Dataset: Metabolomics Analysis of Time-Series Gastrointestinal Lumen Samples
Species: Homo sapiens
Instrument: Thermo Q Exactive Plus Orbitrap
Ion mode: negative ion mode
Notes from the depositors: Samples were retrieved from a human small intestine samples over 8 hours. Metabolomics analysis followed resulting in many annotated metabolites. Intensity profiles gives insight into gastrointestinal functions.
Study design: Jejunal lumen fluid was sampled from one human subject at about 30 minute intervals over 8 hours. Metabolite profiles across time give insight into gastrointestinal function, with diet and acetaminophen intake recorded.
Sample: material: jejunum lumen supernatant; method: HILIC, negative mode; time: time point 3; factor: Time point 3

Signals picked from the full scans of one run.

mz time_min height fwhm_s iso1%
115.919 6.66 1.6e5 5 -
462.176 6.67 2.1e5 2 27
663.361 6.67 1.2e5 3 44
314.207 6.70 6.3e5 3 15
350.184 6.70 5.1e5 3 15
370.153 6.70 2.5e5 3 18
232.931 6.70 1.7e5 30 -
153.029 6.70 1.3e5 3 -
65.013 6.70 1.3e5 14 -
166.016 6.70 9.8e4 3 -
571.287 6.70 7.5e4 2 33
282.085 6.70 7.4e4 2 -
387.071 6.71 5.5e5 3 22
116.927 6.71 5.3e5 4 -
363.164 6.72 4.3e5 3 40
411.075 6.72 1.3e5 4 14
210.930 6.73 1.4e5 14 -
378.202 6.73 1.1e5 2 -
102.955 6.73 1.0e5 19 -
208.933 6.74 3.2e5 14 -
172.956 6.74 1.2e5 18 -
164.835 6.74 3.0e5 11 -
115.919 6.74 1.8e5 3 -
75.007 6.74 8.7e4 3 -
112.984 6.74 5.1e5 17 -
132.866 6.75 5.8e5 2 -
116.927 6.75 5.4e5 2 -
173.003 6.75 1.4e5 22 -
139.025 6.75 1.2e5 2 7
116.024 6.75 7.7e4 9 -
300.192 6.76 1.8e5 2 12
592.276 6.76 1.0e5 2 -
567.316 6.76 1.0e5 2 37
593.273 6.76 8.1e4 2 29
494.311 6.77 4.1e5 3 29
299.116 6.77 1.5e5 3 12
331.126 6.77 7.9e4 3 17
327.134 6.78 1.8e5 5 24
75.007 6.78 8.3e4 5 -
183.015 6.79 1.2e5 6 -
112.984 6.79 4.7e5 3 -
448.160 6.79 1.6e5 3 25
87.007 6.79 9.2e4 7 -
115.919 6.79 1.8e5 6 -
578.318 6.79 1.6e5 2 38
297.142 6.79 1.1e5 3 16
265.132 6.79 3.2e5 5 -
170.832 6.80 1.1e5 9 -
100.932 6.80 3.2e5 2 -
315.832 6.80 2.4e5 1 10
213.878 6.80 2.4e5 9 -
166.832 6.80 8.3e4 1 -
177.902 6.80 7.7e4 18 -
215.876 6.80 7.6e4 8 -
167.835 6.81 1.6e5 2 -
169.832 6.81 1.6e5 2 -
287.113 6.81 7.5e4 3 15
134.893 6.81 5.3e5 1 -
193.814 6.81 4.0e5 2 -
485.165 6.81 3.2e5 3 28
177.912 6.81 2.4e5 2 -
261.891 6.81 2.2e5 2 -
223.899 6.81 2.0e5 2 -
263.888 6.81 1.4e5 2 -
297.868 6.81 1.3e5 2 -
179.839 6.81 1.3e5 2 -
299.865 6.81 1.2e5 2 -
181.836 6.81 1.0e5 2 -
205.838 6.82 4.0e5 2 -
207.835 6.82 3.6e5 2 -
158.845 6.82 3.5e5 4 -
172.841 6.82 3.2e5 2 -
219.844 6.82 2.8e5 3 -
174.838 6.82 2.7e5 2 -
253.826 6.82 2.7e5 3 -
256.821 6.82 2.6e5 3 -
402.121 6.82 2.5e5 2 24
258.818 6.82 2.3e5 3 -
545.251 6.82 1.9e5 2 33
221.841 6.82 1.7e5 3 -
261.812 6.82 1.4e5 3 -
150.885 6.82 1.3e5 2 -
152.882 6.82 1.2e5 2 -
267.129 6.82 1.1e5 4 -
119.906 6.82 1.1e5 3 -
209.832 6.82 1.0e5 2 -
125.871 6.82 1.0e5 2 -
232.853 6.82 9.4e4 3 -
117.999 6.82 9.4e4 2 -
176.835 6.82 8.9e4 2 -
108.900 6.82 8.9e4 2 -
260.815 6.82 8.3e4 3 -
234.850 6.82 8.0e4 2 -
211.873 6.82 8.0e4 3 -
166.834 6.83 5.4e5 2 -
509.274 6.83 4.1e5 2 27
161.841 6.83 3.6e5 3 8
511.290 6.83 3.3e5 2 32
465.303 6.83 3.2e5 3 17
159.844 6.83 2.6e5 3 -
168.831 6.83 2.1e5 2 -
96.968 6.83 1.9e5 3 -
507.160 6.83 1.2e5 2 29
366.145 6.83 1.1e5 2 22
78.957 6.83 1.0e5 2 -
500.277 6.83 1.0e5 3 21
509.239 6.83 9.5e4 2 -
484.282 6.83 8.1e4 2 -
100.932 6.84 4.2e5 2 -
136.861 6.84 2.1e5 33 -
286.911 6.84 1.7e5 2 -
288.907 6.84 9.5e4 2 -
212.926 6.84 8.3e4 2 -
334.176 6.85 1.9e5 2 21
172.956 6.85 1.7e5 5 -
330.918 6.85 1.3e5 4 27
300.192 6.85 1.1e5 2 17
370.152 6.85 9.7e4 3 21
336.168 6.85 7.7e4 2 -
80.973 6.86 4.1e5 2 -
82.970 6.86 1.7e5 1 -
132.922 6.87 1.3e5 2 -
480.295 6.87 1.2e5 4 35
135.893 6.87 1.1e5 4 -
80.973 6.87 4.3e5 2 -
70.944 6.87 3.6e5 8 -
72.942 6.87 2.9e5 6 -
136.890 6.87 2.8e5 8 -
82.970 6.87 2.2e5 2 -
329.126 6.87 1.8e5 3 15
191.815 6.87 1.2e5 5 -
198.953 6.87 1.1e5 3 -
82.953 6.87 1.1e5 1 -
516.281 6.88 8.6e4 4 31
115.919 6.89 1.9e5 1 -
314.643 6.89 1.3e5 2 35
236.928 6.89 1.4e5 5 -
194.904 6.89 1.2e5 5 -
100.932 6.89 4.0e5 3 -
312.907 6.89 9.5e4 5 -
155.864 6.90 6.2e5 4 -
210.930 6.90 5.6e5 2 -
286.911 6.90 1.7e5 2 -
154.867 6.90 1.2e5 4 -
157.861 6.90 1.1e5 4 -
288.908 6.90 9.8e4 2 -
209.933 6.90 9.8e4 2 11
212.926 6.90 8.8e4 2 -
156.864 6.90 7.8e4 4 -
166.834 6.90 5.0e5 2 -
168.831 6.90 2.4e5 2 -
163.838 6.90 2.2e5 4 -
96.968 6.90 2.2e5 3 -
503.191 6.90 1.8e5 2 25
213.878 6.90 1.8e5 6 -
82.953 6.90 1.8e5 3 -
567.316 6.90 1.3e5 2 43
267.129 6.90 9.8e4 3 -
500.277 6.90 8.9e4 3 35
513.232 6.90 8.7e4 2 30
165.835 6.90 8.2e4 4 -
521.322 6.90 7.9e4 2 35
156.846 6.90 7.7e4 3 -
132.866 6.91 5.9e5 5 -
522.237 6.91 4.1e5 3 26
219.844 6.91 3.5e5 5 -
448.305 6.91 3.0e5 3 32
256.821 6.91 2.9e5 5 -
261.812 6.91 2.1e5 4 -
221.841 6.91 2.1e5 5 -
96.920 6.91 1.8e5 4 -
169.833 6.91 1.2e5 4 -
167.835 6.91 1.2e5 4 -
315.832 6.91 1.1e5 2 -
232.853 6.91 1.1e5 2 -
427.174 6.92 5.2e5 2 19
258.818 6.92 3.3e5 5 16
253.826 6.92 2.6e5 5 -
495.222 6.92 2.4e5 2 24
297.868 6.92 1.7e5 4 -
119.906 6.92 1.3e5 3 -
150.885 6.92 9.8e4 4 -
507.160 6.92 9.4e4 3 -
448.160 6.93 5.4e5 2 22
172.841 6.93 4.3e5 3 -
174.838 6.93 4.3e5 3 -
400.163 6.93 3.7e5 2 20
330.202 6.93 2.9e5 2 19
209.833 6.93 2.5e5 2 -
223.899 6.93 2.2e5 4 -
179.839 6.93 2.0e5 2 -
525.269 6.93 2.0e5 2 27
125.871 6.93 1.9e5 3 -
181.836 6.93 1.9e5 2 -
176.835 6.93 1.5e5 3 -
116.002 6.93 1.4e5 3 -
127.869 6.93 1.2e5 3 -
161.848 6.93 1.1e5 3 -
179.909 6.93 9.4e4 4 -
116.024 6.93 8.6e4 11 -
